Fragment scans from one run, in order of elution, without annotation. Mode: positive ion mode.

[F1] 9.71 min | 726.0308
{115.111, 108}, {117.089, 162}, {337.101, 135}, {365.135, 113}, {381.111, 196}, {722.553, 326}, {723.052, 999}, {723.566, 326}, {724.058, 189}, {726.034, 287}.

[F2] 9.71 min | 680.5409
{243.096, 31}, {337.104, 505}, {338.106, 99}, {365.135, 999}, {366.138, 210}, {367.139, 51}.

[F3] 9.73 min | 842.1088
{173.153, 331}, {227.201, 189}, {231.194, 128}, {365.141, 185}, {838.552, 161}, {838.635, 791}, {839.136, 999}, {839.585, 189}, {839.646, 578}, {840.137, 185}.

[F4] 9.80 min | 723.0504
{115.112, 47}, {117.089, 93}, {173.153, 108}, {233.171, 43}, {283.263, 36}, {381.108, 110}, {382.111, 40}, {714.038, 59}, {721.542, 43}, {723.053, 999}.

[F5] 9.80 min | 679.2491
{337.104, 449}, {338.106, 196}, {339.108, 28}, {343.223, 24}, {361.236, 47}, {365.135, 999}, {366.137, 247}, {367.142, 56}, {677.513, 21}.

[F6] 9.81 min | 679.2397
{337.103, 573}, {338.106, 101}, {365.135, 999}, {366.138, 235}, {367.143, 38}.

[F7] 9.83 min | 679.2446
{337.104, 552}, {338.107, 79}, {339.111, 30}, {365.135, 999}, {366.138, 221}, {367.139, 30}.

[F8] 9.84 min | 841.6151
{173.152, 519}, {174.155, 140}, {233.168, 140}, {337.095, 140}, {349.279, 126}, {838.638, 999}, {838.797, 126}, {839.139, 754}, {839.630, 280}, {841.613, 704}.

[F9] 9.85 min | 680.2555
{337.104, 484}, {338.107, 125}, {339.108, 30}, {365.136, 999}, {366.137, 246}, {367.143, 34}.

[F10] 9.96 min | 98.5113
{90.008, 999}.

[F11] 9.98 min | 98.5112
{88.505, 77}, {89.506, 529}, {90.008, 77}, {90.510, 77}, {98.512, 999}.

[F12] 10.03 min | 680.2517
{337.104, 479}, {338.104, 89}, {339.112, 24}, {363.951, 21}, {365.135, 999}, {366.137, 253}, {367.143, 59}, {368.140, 30}, {401.081, 22}, {563.978, 25}.

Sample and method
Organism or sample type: Homo sapiens
Acquired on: maXis
Material: skin swab
Study: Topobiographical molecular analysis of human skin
